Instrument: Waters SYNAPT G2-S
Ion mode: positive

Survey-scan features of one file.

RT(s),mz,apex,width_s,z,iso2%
1606,452.599,5.5e2,1,-,-
1606,194.116,3.2e2,1,-,-
1606,694.406,5.7e2,1,-,-
1606,685.900,4.3e2,2,-,-
1606,562.002,3.3e2,1,3,-
1606,451.933,9.0e2,1,-,-
1606,694.913,8.4e2,1,-,-
1606,575.931,6.2e2,5,-,-
1607,663.892,9.6e2,2,-,-
1607,437.259,8.7e2,1,-,-
1607,685.905,4.9e2,5,-,-
1607,195.158,3.4e2,4,-,-
1607,673.400,5.1e2,1,-,-
1607,695.419,4.9e2,5,-,-
1607,235.168,4.5e2,12,-,-
1607,448.944,3.2e2,2,-,-
1607,149.024,7.1e2,4,-,-
1607,533.834,3.7e2,2,-,-
1608,655.881,3.6e2,2,-,-
1608,533.339,5.2e2,3,-,-
1608,472.618,4.9e2,3,-,-
1608,642.371,3.6e2,2,-,-
1608,233.076,3.5e2,1,-,-
1608,468.955,3.4e2,4,3,-
1608,448.602,6.2e2,1,-,-
1608,642.379,4.1e2,8,-,-
1608,535.642,3.5e2,2,-,-
1609,541.322,3.3e2,1,-,-
1609,686.407,5.3e2,1,-,-
1609,208.169,4.7e2,8,-,-
1609,716.431,6.6e2,3,-,-
1609,458.271,4.0e2,3,-,-
1609,663.896,8.7e2,1,-,-
1609,279.092,4.9e2,7,-,-
1609,463.949,4.9e2,3,-,-
1609,472.612,9.2e2,2,-,-
1609,173.165,6.2e2,2,-,-
1609,467.272,3.2e2,1,-,-
1609,567.320,3.1e2,2,-,-
1610,650.396,4.6e2,1,-,-
1610,545.311,3.5e2,1,-,-
1610,452.265,8.2e2,4,-,-
1610,457.946,7.5e2,1,-,-
1610,555.989,3.1e2,3,-,-
1610,694.926,6.2e2,2,-,-
1610,89.060,4.2e2,5,-,-
1610,277.040,3.9e2,10,-,-
1610,664.384,8.2e2,1,-,-
1610,466.604,6.2e2,3,-,-
1610,716.928,5.2e2,2,2,-
1611,437.589,9.0e2,3,3,-
1611,457.938,7.7e2,1,-,-
1611,177.112,4.6e2,13,-,-
1611,655.881,4.4e2,1,-,-
1611,327.200,3.4e2,1,-,-
1611,550.316,4.2e2,1,-,-
1611,694.907,3.7e2,1,-,-
1611,472.951,3.6e2,3,-,-
1611,443.598,6.3e2,2,-,-
1611,620.364,4.5e2,5,-,-
1611,478.290,5.7e2,1,3,-
1611,449.275,4.2e2,2,-,-
1611,198.940,3.7e2,2,-,-
1612,650.894,5.3e2,1,-,-
1612,463.284,8.5e2,4,-,-
1612,620.865,4.6e2,4,-,-
1612,199.181,3.3e2,7,-,-
1612,458.275,4.3e2,2,-,-
1612,664.899,3.5e2,2,-,-
1613,466.944,3.7e2,1,-,-
1613,664.390,9.8e2,5,1,-
1613,438.256,4.2e2,1,-,-
1613,535.976,3.9e2,1,-,-
1613,448.939,9.1e2,1,-,-
1613,716.434,7.0e2,1,-,-
1613,463.620,4.6e2,3,-,-
1614,477.956,8.3e2,7,-,-
1614,483.966,5.5e2,1,-,-
1614,716.924,4.2e2,3,-,-
1614,472.953,4.6e2,1,-,-
1614,526.644,4.4e2,1,-,-
1614,463.951,4.3e2,2,-,-
1614,497.286,3.7e2,1,-,-
1614,438.262,3.3e2,1,-,-
1614,104.071,5.7e2,6,-,-
1614,173.079,4.3e2,3,-,-
1614,212.164,4.3e2,3,-,-
1615,451.922,3.4e2,2,-,-
1615,448.609,8.6e2,1,-,-
1615,316.930,6.0e2,3,-,-
1615,550.654,4.9e2,1,-,-
1615,463.613,5.8e2,1,-,-
1615,468.957,4.2e2,2,-,-
1615,466.612,4.2e2,5,-,-
1615,655.379,4.0e2,4,2,-
1615,642.386,3.5e2,2,-,-
1616,437.926,6.0e2,2,-,-
1616,458.276,5.7e2,1,-,-
1616,422.911,5.3e2,1,-,-
1616,195.122,4.7e2,1,-,-
